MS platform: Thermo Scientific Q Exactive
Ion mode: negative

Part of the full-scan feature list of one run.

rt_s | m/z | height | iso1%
266 | 200.093 | 3.6e4 | -
266 | 263.068 | 3.6e4 | -
266 | 152.919 | 3.6e4 | -
266 | 359.171 | 3.6e4 | -
266 | 225.113 | 3.6e4 | -
266 | 231.124 | 3.5e4 | -
266 | 283.155 | 3.5e4 | -
266 | 285.134 | 3.4e4 | -
266 | 319.140 | 3.3e4 | -
266 | 127.015 | 3.2e4 | -
266 | 154.051 | 3.2e4 | -
266 | 280.957 | 3.1e4 | -
266 | 221.155 | 2.9e4 | -
266 | 99.045 | 1.4e5 | -
266 | 102.020 | 1.2e5 | -
266 | 233.103 | 1.1e5 | -
266 | 289.129 | 9.0e4 | -
266 | 187.003 | 8.4e4 | -
266 | 219.087 | 7.0e4 | -
266 | 301.165 | 7.0e4 | -
266 | 275.150 | 6.7e4 | -
266 | 122.061 | 6.5e4 | -
266 | 139.015 | 6.4e4 | -
266 | 275.114 | 6.3e4 | -
266 | 191.092 | 5.6e4 | -
266 | 177.092 | 5.6e4 | -
266 | 83.050 | 5.3e4 | -
266 | 195.077 | 4.6e4 | -
266 | 109.030 | 4.4e4 | -
266 | 236.096 | 4.1e4 | -
266 | 153.031 | 4.0e4 | -
266 | 80.965 | 3.7e4 | -
266 | 377.218 | 3.3e4 | -
266 | 343.176 | 3.2e4 | -
266 | 417.213 | 3.2e4 | -
266 | 112.004 | 3.1e4 | -
266 | 162.020 | 3.1e4 | -
266 | 161.884 | 3.1e4 | -
266 | 110.976 | 3.0e4 | -
266 | 313.165 | 2.9e4 | -
267 | 203.092 | 1.1e5 | -
267 | 82.041 | 8.0e4 | -
267 | 136.017 | 7.0e4 | -
267 | 150.921 | 6.3e4 | -
267 | 303.145 | 6.0e4 | -
267 | 139.076 | 5.7e4 | -
267 | 368.156 | 3.7e4 | -
267 | 289.165 | 3.7e4 | -
267 | 186.077 | 3.3e4 | -
267 | 269.139 | 3.0e4 | -
267 | 114.056 | 3.3e5 | -
267 | 135.971 | 2.0e5 | -
267 | 121.972 | 1.5e5 | -
267 | 245.103 | 1.0e5 | -
267 | 153.092 | 4.9e4 | -
267 | 153.981 | 4.1e4 | -
267 | 281.098 | 3.3e4 | -
267 | 118.005 | 3.2e4 | -
267 | 301.129 | 3.2e4 | -
268 | 123.057 | 1.3e5 | -
268 | 138.056 | 3.1e4 | -
269 | 141.070 | 2.5e5 | -
269 | 177.077 | 1.9e5 | -
269 | 148.906 | 1.4e5 | -
269 | 110.025 | 5.6e4 | -
269 | 204.970 | 4.5e4 | -
270 | 124.052 | 2.4e5 | -
270 | 116.032 | 1.8e5 | -
270 | 182.920 | 5.4e4 | -
271 | 438.198 | 3.1e4 | -
272 | 182.921 | 1.2e5 | -
272 | 236.005 | 2.9e4 | -
273 | 148.906 | 1.3e5 | -
274 | 182.921 | 1.0e5 | -
274 | 134.895 | 3.2e4 | -
274 | 140.963 | 3.0e5 | -
275 | 246.003 | 3.6e4 | -
276 | 526.166 | 4.3e4 | -
276 | 376.968 | 3.1e4 | -
276 | 148.906 | 1.2e5 | -
276 | 514.673 | 5.3e4 | -
276 | 269.964 | 3.1e4 | -
276 | 83.050 | 3.1e4 | -
277 | 203.930 | 3.2e4 | -
277 | 310.996 | 3.2e4 | -
277 | 124.052 | 2.2e5 | -
277 | 116.112 | 1.4e5 | -
277 | 157.871 | 8.2e4 | -
277 | 525.664 | 7.6e4 | -
277 | 164.000 | 4.6e4 | -
278 | 141.071 | 3.1e5 | -
278 | 121.072 | 3.6e4 | -
279 | 182.921 | 1.5e5 | -
279 | 74.024 | 5.5e4 | -
279 | 418.000 | 3.1e4 | -
280 | 288.013 | 6.5e4 | -
280 | 353.007 | 3.4e4 | -
282 | 140.964 | 3.0e5 | -
282 | 513.664 | 5.9e4 | 47
282 | 311.975 | 4.7e4 | -
282 | 161.936 | 3.6e4 | -
282 | 159.939 | 9.0e4 | -
283 | 160.935 | 2.6e5 | -
283 | 222.135 | 1.3e5 | -
283 | 501.665 | 5.1e4 | -
283 | 524.656 | 3.5e4 | -
284 | 141.071 | 2.7e5 | -
284 | 182.921 | 1.5e5 | -
284 | 124.052 | 1.2e5 | -
284 | 123.964 | 1.0e5 | -
284 | 116.112 | 7.8e4 | -
284 | 116.032 | 7.3e4 | -
284 | 121.073 | 3.1e4 | -
285 | 83.050 | 2.9e4 | -
286 | 319.094 | 2.9e4 | -
286 | 250.145 | 2.9e4 | -
288 | 146.046 | 7.3e4 | -
288 | 310.091 | 6.5e4 | -
291 | 168.013 | 3.1e4 | -
291 | 204.970 | 5.0e4 | -
293 | 184.919 | 6.5e4 | -
294 | 182.921 | 1.4e5 | -
296 | 140.964 | 2.7e5 | -
296 | 141.071 | 2.6e5 | -
296 | 91.031 | 3.0e4 | -
298 | 248.197 | 4.5e4 | -
298 | 92.063 | 3.0e4 | -
299 | 185.157 | 7.1e4 | -
299 | 91.031 | 4.3e4 | -
299 | 274.068 | 3.9e4 | -
299 | 120.057 | 2.9e4 | -
300 | 118.970 | 3.5e4 | -
300 | 140.963 | 2.8e5 | -
301 | 148.906 | 1.1e5 | -
301 | 242.052 | 3.6e4 | -
302 | 246.056 | 4.5e4 | -
302 | 182.921 | 1.5e5 | -
303 | 204.970 | 5.2e4 | -
303 | 103.025 | 4.5e4 | -
303 | 461.148 | 3.4e4 | -
304 | 212.068 | 3.7e4 | -
305 | 213.015 | 7.5e4 | -
305 | 179.918 | 4.5e4 | -
305 | 294.179 | 3.0e4 | -
305 | 255.196 | 2.9e4 | -
305 | 140.963 | 2.8e5 | -
305 | 352.045 | 3.8e4 | -
305 | 299.069 | 3.1e4 | -
306 | 148.906 | 1.1e5 | -
306 | 73.020 | 3.5e4 | -
306 | 245.139 | 3.0e4 | -
306 | 171.958 | 2.0e5 | -
306 | 173.956 | 8.8e4 | -
306 | 213.149 | 7.9e4 | -
306 | 173.118 | 3.4e4 | -
307 | 210.076 | 5.9e4 | -
307 | 91.031 | 5.6e4 | -
307 | 253.217 | 3.1e4 | -
307 | 145.030 | 3.0e4 | -
307 | 195.051 | 3.3e5 | -
307 | 184.996 | 9.1e4 | -
307 | 475.133 | 7.7e4 | -
307 | 377.130 | 6.5e4 | -
307 | 351.166 | 3.5e4 | -
307 | 161.936 | 3.5e4 | -
307 | 365.181 | 3.3e4 | -
308 | 371.160 | 3.3e5 | -
308 | 378.142 | 2.3e5 | -
308 | 182.921 | 1.5e5 | -
308 | 377.146 | 6.6e4 | -
308 | 117.929 | 6.4e4 | -
308 | 156.027 | 6.1e4 | -
309 | 154.062 | 2.6e5 | -
309 | 75.000 | 1.0e5 | -
309 | 161.045 | 9.4e4 | -
309 | 248.197 | 6.2e4 | -
309 | 285.001 | 6.1e4 | -
309 | 288.053 | 5.7e4 | -
309 | 247.101 | 4.4e4 | -
309 | 148.052 | 3.7e4 | -
309 | 122.045 | 3.7e4 | -
309 | 121.072 | 3.7e4 | -
309 | 564.233 | 3.7e4 | -
309 | 370.156 | 3.2e4 | -
309 | 242.176 | 2.0e5 | 15
309 | 138.860 | 1.0e5 | -
309 | 87.027 | 5.2e4 | -
309 | 120.046 | 3.8e4 | -
309 | 134.036 | 3.4e4 | -
309 | 199.009 | 2.9e4 | -
310 | 141.070 | 3.2e5 | -
310 | 100.031 | 1.1e5 | -
310 | 373.125 | 4.3e4 | -
310 | 100.023 | 3.9e4 | -
310 | 140.964 | 3.4e5 | -
310 | 211.073 | 2.4e5 | -
310 | 89.043 | 2.2e5 | -
310 | 289.050 | 2.1e5 | -
310 | 143.023 | 1.5e5 | -
310 | 565.229 | 1.5e5 | -
